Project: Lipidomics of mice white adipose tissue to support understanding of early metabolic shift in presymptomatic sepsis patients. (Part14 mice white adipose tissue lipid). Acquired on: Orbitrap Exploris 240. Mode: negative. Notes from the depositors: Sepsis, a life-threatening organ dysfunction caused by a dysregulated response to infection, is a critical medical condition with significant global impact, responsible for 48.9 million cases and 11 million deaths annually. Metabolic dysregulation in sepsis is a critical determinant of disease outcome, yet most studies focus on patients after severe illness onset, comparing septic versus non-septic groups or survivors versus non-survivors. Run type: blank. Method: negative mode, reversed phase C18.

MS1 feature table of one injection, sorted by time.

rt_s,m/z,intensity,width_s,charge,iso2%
89,484.331,2.4e4,5,-,-
89,443.831,2.3e4,21,-,-
91,648.790,4.0e4,80,-,-
91,495.844,2.8e4,54,-,-
91,426.103,2.2e4,5,-,-
91,394.891,2.2e4,17,-,-
91,498.847,2.2e4,14,-,-
91,213.873,2.5e4,12,-,-
92,391.872,2.9e4,21,-,-
92,622.788,2.3e4,8,-,-
93,716.778,2.4e4,11,-,-
93,212.953,2.2e4,7,-,-
94,698.286,5.1e4,4,-,-
94,671.268,2.5e4,4,-,-
94,242.887,2.2e4,12,-,-
94,616.840,2.2e4,6,-,-
95,216.781,2.9e4,7,-,-
95,201.941,2.6e4,56,-,-
95,625.803,2.5e4,9,-,-
95,298.156,2.5e4,9,-,-
95,330.877,2.3e4,3,-,-
95,238.756,2.3e4,9,-,-
95,276.896,3.1e4,24,-,-
95,784.765,2.4e4,19,-,-
96,465.247,2.9e4,15,-,-
96,275.879,2.4e4,44,-,-
96,301.863,2.3e4,9,-,-
99,682.098,3.5e4,5,-,-
99,681.097,4.9e4,7,-,-
99,710.050,3.4e4,7,1,-
101,253.960,2.2e4,7,-,-
101,233.155,3.0e4,46,-,-
101,446.846,2.9e4,70,-,-
101,241.883,2.3e4,35,-,-
101,202.940,2.3e4,40,-,-
102,271.228,2.6e4,4,-,-
102,213.873,2.4e4,18,-,-
103,238.875,2.9e4,7,-,-
103,454.840,2.6e4,16,-,-
103,637.052,2.5e4,3,-,-
103,343.910,2.2e4,20,-,-
105,603.810,2.3e4,12,-,-
105,212.929,2.3e4,14,-,-
105,371.901,2.2e4,19,-,-
105,503.067,2.2e4,7,-,-
105,576.801,2.7e4,12,-,-
106,466.160,2.2e4,10,-,-
108,491.998,3.4e4,3,-,-
108,391.872,2.3e4,23,-,-
108,634.762,2.2e4,10,-,-
109,514.164,3.7e4,20,-,-
109,592.837,2.4e4,12,-,-
109,331.979,2.2e4,4,-,-
110,225.798,3.0e4,28,-,-
111,385.892,2.2e4,11,-,-
111,247.840,2.5e4,33,-,-
111,424.911,2.4e4,27,-,-
112,768.792,2.6e4,33,-,-
112,224.803,2.5e4,16,-,-
112,476.850,2.3e4,15,-,-
113,203.978,5.1e4,30,-,-
114,326.904,2.5e4,11,-,-
114,507.801,2.7e4,9,-,-
114,309.858,2.2e4,33,-,-
114,324.942,2.2e4,25,-,-
115,638.760,2.2e4,7,-,-
115,238.874,2.2e4,4,-,-
116,254.924,2.2e4,17,-,-
116,201.822,2.6e4,33,-,-
116,309.174,2.6e4,9,-,-
117,320.849,2.7e4,19,-,-
117,379.936,2.3e4,10,-,-
118,536.805,2.5e4,17,-,-
118,389.891,2.7e4,19,-,-
119,498.848,2.2e4,8,-,-
120,720.010,4.4e4,5,-,-
120,344.864,2.2e4,7,-,-
120,683.006,4.5e4,3,-,-
120,668.033,3.5e4,4,-,-
120,658.004,3.1e4,3,-,-
120,554.869,2.8e4,24,-,-
120,238.858,2.7e4,17,-,-
120,371.840,2.6e4,15,-,-
120,238.756,2.2e4,8,-,-
121,719.091,3.8e4,3,-,-
121,695.111,3.6e4,3,-,-
121,650.790,2.7e4,3,-,-
121,223.847,2.2e4,30,-,-
122,359.871,3.1e4,9,-,-
122,722.009,2.5e4,3,-,-
122,265.887,2.3e4,30,-,-
122,281.950,2.6e4,18,-,-
122,576.803,2.2e4,8,-,-
123,307.856,4.6e4,111,-,-
123,233.930,2.3e4,7,-,-
123,327.921,2.2e4,9,-,-
124,371.901,2.2e4,9,-,-
125,575.791,2.4e4,7,-,-
126,716.777,2.9e4,75,-,-
126,506.132,2.5e4,22,-,-
126,256.941,2.2e4,35,-,-
126,213.873,2.7e4,11,-,-
127,222.842,4.0e4,30,-,-
128,212.946,3.6e4,57,-,-
128,566.775,2.5e4,5,-,-
128,276.881,2.3e4,7,-,-
129,508.800,3.2e4,13,-,-
129,616.839,3.0e4,5,-,-
129,262.857,2.8e4,9,-,-
129,728.053,2.5e4,3,-,-
130,445.238,2.8e4,3,-,-
130,306.909,2.3e4,10,-,-
131,464.163,3.2e4,3,-,-
131,458.129,2.9e4,11,-,-
131,324.757,2.3e4,24,-,-
132,250.847,2.8e4,24,-,-
132,638.762,2.7e4,5,-,-
132,466.161,2.9e4,19,-,-
132,768.792,2.8e4,59,-,-
132,460.876,2.6e4,97,-,-
134,560.819,3.6e4,3,-,-
134,385.892,2.5e4,10,-,-
135,212.929,2.2e4,57,-,-
136,487.194,2.6e4,3,-,-
137,650.791,2.7e4,21,-,-
137,214.880,2.7e4,24,-,-
137,644.789,2.4e4,12,-,-
138,323.900,4.0e4,61,-,-
139,379.936,2.4e4,23,-,-
140,220.986,2.4e4,83,-,-
141,313.054,5.4e4,178,-,-
141,577.085,3.5e4,8,-,-
141,361.889,2.4e4,41,-,-
141,461.116,2.6e4,4,-,-
141,596.011,2.5e4,4,-,-
141,755.115,2.2e4,3,-,-
142,774.040,3.5e4,4,1,84
142,687.774,2.9e4,46,-,-
142,213.873,2.4e4,26,-,-
143,627.982,2.9e4,6,-,-
143,331.979,2.5e4,26,-,-
143,336.859,2.7e4,12,-,-
143,232.859,2.3e4,48,-,-
145,430.860,3.5e4,8,-,-
147,225.798,2.8e4,36,-,-
147,680.756,2.5e4,20,-,-
147,466.161,2.4e4,8,-,-
147,314.736,2.2e4,15,-,-
147,551.800,3.8e4,31,-,-
147,576.790,3.0e4,11,-,-
147,440.813,2.2e4,37,-,-
148,325.275,2.5e4,3,-,-
149,457.879,2.2e4,23,-,-
150,320.849,2.5e4,21,-,-
151,371.901,2.2e4,26,-,-
153,281.950,2.6e4,33,-,-
153,443.831,2.2e4,13,-,-
154,612.769,2.2e4,11,-,-
154,573.789,4.0e4,12,-,-
154,628.807,2.5e4,3,-,-
154,389.891,2.3e4,29,-,-
154,227.796,2.3e4,13,-,-
156,607.060,2.8e4,4,-,-
156,625.804,2.6e4,18,-,-
156,281.854,2.3e4,41,-,-
156,202.940,2.2e4,18,-,-
158,275.879,3.2e4,22,-,-
158,272.959,2.4e4,27,-,-
158,359.871,2.9e4,48,-,-
158,706.821,2.3e4,20,-,-
159,536.804,2.8e4,14,-,-
160,247.840,2.6e4,74,-,-
160,381.859,2.6e4,8,-,-
160,391.872,2.2e4,16,-,-
160,371.840,3.1e4,5,-,-
160,576.803,2.8e4,7,-,-
160,284.950,2.3e4,19,-,-
161,309.895,2.3e4,39,-,-
162,257.955,3.1e4,21,-,-
162,592.777,2.6e4,5,-,-
162,637.761,2.5e4,11,-,-
163,644.787,2.6e4,18,-,-
164,567.772,2.4e4,12,-,-
164,273.881,2.3e4,44,-,-
165,507.801,2.9e4,38,-,-
166,258.916,2.9e4,30,-,-
168,346.881,2.5e4,14,-,-
169,200.859,2.9e4,8,-,-
169,342.825,2.8e4,11,-,-
169,304.939,2.7e4,26,-,-
169,488.829,2.4e4,55,-,-
170,381.280,2.9e4,5,-,-
171,213.872,2.2e4,16,-,-
171,281.854,2.6e4,58,-,-
171,244.849,2.3e4,19,-,-
171,222.830,2.2e4,4,-,-
172,301.863,2.6e4,7,-,-
173,437.814,3.3e4,41,-,-
173,703.747,2.7e4,9,-,-
174,291.884,3.4e4,60,-,-
174,680.757,2.4e4,14,-,-
174,344.885,2.2e4,14,-,-
175,742.053,3.2e4,4,-,-
175,391.872,2.5e4,18,-,-
175,324.942,2.7e4,11,-,-
176,655.158,4.4e4,5,-,-
176,794.029,4.2e4,4,-,-
176,732.023,3.9e4,5,-,-
176,246.853,2.8e4,10,-,-
177,521.990,2.5e4,8,-,-
177,759.021,2.3e4,4,-,-
177,603.809,2.7e4,10,-,-
177,279.895,2.6e4,14,-,-
177,757.026,2.5e4,4,-,-
179,521.847,2.6e4,4,-,-
179,440.813,2.2e4,9,-,-
180,560.819,2.9e4,26,-,-
180,273.881,2.3e4,17,-,-
181,520.138,2.5e4,3,-,-
182,484.162,4.2e4,5,-,-
183,476.086,3.5e4,5,-,-
183,634.761,2.5e4,33,-,-
183,414.079,2.4e4,5,-,-
183,628.807,2.3e4,5,-,-
183,428.100,4.7e4,5,-,-
183,467.190,3.9e4,5,-,-
183,250.847,2.8e4,32,-,-
183,802.072,2.6e4,6,-,-
183,201.941,2.3e4,13,-,-
183,417.207,2.2e4,4,-,-
183,478.083,2.2e4,5,-,-
184,265.148,5.1e4,25,-,-
184,508.800,2.5e4,16,-,-
184,804.069,2.3e4,6,-,-
185,466.161,3.0e4,19,-,-
185,213.872,2.5e4,11,-,-
186,232.859,2.5e4,11,-,-
186,666.060,2.3e4,17,-,-
187,309.858,2.3e4,3,-,-
188,687.774,2.7e4,13,-,-
188,314.736,2.6e4,21,-,-
188,379.156,2.2e4,17,-,-
189,493.111,4.9e4,36,-,-
189,391.872,2.2e4,5,-,-
189,546.136,4.2e4,3,-,-
189,543.145,3.8e4,3,-,-
189,541.149,3.6e4,3,-,-
189,293.179,3.4e4,33,-,-
189,212.929,2.7e4,53,-,-
189,541.839,2.2e4,7,-,-
190,486.160,4.4e4,5,-,-
190,544.139,3.4e4,3,-,-
190,299.919,2.5e4,5,-,-
190,405.864,2.5e4,15,-,-
191,309.174,3.0e4,58,-,-
191,516.147,2.4e4,3,-,-
191,305.216,2.6e4,13,-,-
191,216.780,2.3e4,13,-,-
191,507.801,2.3e4,16,-,-
192,291.200,3.2e4,15,-,-
193,635.760,2.5e4,21,-,-
193,262.857,2.3e4,47,-,-
193,514.164,5.1e4,22,-,-
194,340.203,4.6e4,33,-,-
194,674.034,3.1e4,3,-,-
194,676.031,2.9e4,3,-,-
194,465.247,2.8e4,45,-,-
195,651.104,2.8e4,3,-,-
195,202.940,2.7e4,74,-,-
195,670.028,2.5e4,4,-,-
195,492.830,2.4e4,19,-,-
197,393.172,2.3e4,20,-,-
197,829.134,2.9e4,3,-,-
198,496.103,4.6e4,45,-,-
198,458.129,2.7e4,15,-,-
199,500.141,2.8e4,42,-,-
199,560.819,2.6e4,10,-,-
199,722.794,2.4e4,19,-,-
199,227.796,2.5e4,22,-,-
203,679.945,5.4e4,3,1,107
203,683.940,2.7e4,3,-,-
203,222.830,2.4e4,7,-,-
203,244.849,2.3e4,31,-,-
203,504.803,2.3e4,7,-,-
203,346.881,3.4e4,9,-,-
204,710.032,3.9e4,3,-,-
204,395.909,2.8e4,17,-,-
205,452.845,2.8e4,22,-,-
205,515.115,2.5e4,9,-,-
205,490.112,2.4e4,30,-,-
207,381.859,2.4e4,37,-,-
207,247.983,2.4e4,14,-,-
207,428.100,2.2e4,19,-,-
208,541.839,3.1e4,22,-,-
208,331.979,2.7e4,30,-,-
209,201.822,2.3e4,23,-,-
211,495.108,3.6e4,54,-,-
211,446.846,2.6e4,30,-,-
211,280.940,2.4e4,7,-,-
213,308.936,3.0e4,5,-,-
214,238.858,3.1e4,32,-,-
214,277.821,2.8e4,87,-,-
214,342.824,2.5e4,19,-,-
214,566.775,2.2e4,5,-,-
215,344.885,3.1e4,43,-,-
215,281.950,3.1e4,212,-,-
215,689.974,2.2e4,3,-,-
215,691.972,2.9e4,5,-,-
216,576.175,2.2e4,38,-,-
217,354.913,2.6e4,21,-,-
217,458.129,3.1e4,10,-,-
218,443.831,2.6e4,60,-,-
219,389.891,2.4e4,49,-,-
219,384.161,2.8e4,39,-,-
219,366.906,2.7e4,9,-,-
220,576.793,2.7e4,4,-,-
220,246.853,2.2e4,19,-,-
220,362.940,2.2e4,20,-,-
221,506.133,3.5e4,26,-,-
221,565.281,3.5e4,51,-,-
221,232.859,2.2e4,5,-,-
221,227.796,2.5e4,4,-,-
221,507.801,2.3e4,8,-,-
222,551.799,2.3e4,7,-,-
223,379.936,3.4e4,3,-,-
224,405.864,2.4e4,4,-,-
224,461.116,2.2e4,8,-,-
225,560.819,3.0e4,32,-,-
225,514.893,2.9e4,26,-,-
225,457.879,2.7e4,7,-,-
225,491.359,2.6e4,50,-,-
225,721.147,2.4e4,3,-,-
225,437.814,2.7e4,44,-,-
225,886.055,2.6e4,3,-,-
225,650.792,2.4e4,12,-,-
225,492.830,2.2e4,12,-,-
226,870.047,3.5e4,3,-,-
226,387.097,3.2e4,3,-,-
226,625.803,2.9e4,82,-,-
226,576.801,2.4e4,11,-,-
226,265.877,2.4e4,4,-,-
227,354.913,2.5e4,15,-,-
227,722.795,2.2e4,17,-,-
227,211.949,2.2e4,21,-,-
228,379.157,3.0e4,3,-,-
229,316.948,2.4e4,41,-,-
229,465.247,2.3e4,9,-,-
231,262.857,2.8e4,40,-,-
231,479.801,2.4e4,16,-,-
231,246.853,2.2e4,24,-,-
231,395.908,2.2e4,25,-,-
231,635.760,2.8e4,29,-,-
231,551.800,2.3e4,19,-,-
232,617.228,2.5e4,7,-,-
232,384.875,2.3e4,18,-,-
232,564.149,2.2e4,14,-,-
233,306.919,2.7e4,31,-,-
233,526.849,2.2e4,20,-,-
233,291.200,3.9e4,36,-,-
233,309.895,2.6e4,59,-,-
233,716.777,2.2e4,11,-,-
234,569.847,2.5e4,4,-,-
235,299.919,2.7e4,49,-,-
236,222.811,2.9e4,68,-,-
237,381.858,2.5e4,40,-,-
237,634.760,2.5e4,17,-,-
237,203.889,2.4e4,12,-,-
238,359.871,3.0e4,11,-,-
239,501.859,4.0e4,84,-,-
239,457.879,2.8e4,26,-,-
239,328.880,2.3e4,24,-,-
239,576.175,3.4e4,41,-,-
239,722.795,2.8e4,12,-,-
240,224.803,2.5e4,14,-,-
241,223.899,4.7e4,4,-,-
241,256.940,4.5e4,5,-,-
241,266.968,4.3e4,5,-,-
241,361.889,4.3e4,6,-,-
241,293.885,4.1e4,14,-,-
241,232.859,3.4e4,14,-,-
241,252.916,3.3e4,10,-,-
241,247.983,3.2e4,5,-,-
241,213.872,3.0e4,11,-,-
241,233.930,2.9e4,26,-,-
241,224.827,2.5e4,12,-,-
241,222.830,2.4e4,12,-,-
241,303.913,2.4e4,22,-,-
242,535.289,3.4e4,41,-,-
242,212.882,2.7e4,22,-,-
242,622.856,2.6e4,10,-,-
243,402.163,3.7e4,3,-,-
243,442.110,3.6e4,4,-,-
243,227.796,3.1e4,32,-,-
243,204.957,3.0e4,30,-,-
243,495.221,2.9e4,7,-,-
243,272.959,2.8e4,71,-,-
243,569.846,2.7e4,3,-,-
243,354.913,2.5e4,22,-,-
243,355.158,2.4e4,4,-,-
243,641.777,2.3e4,7,-,-
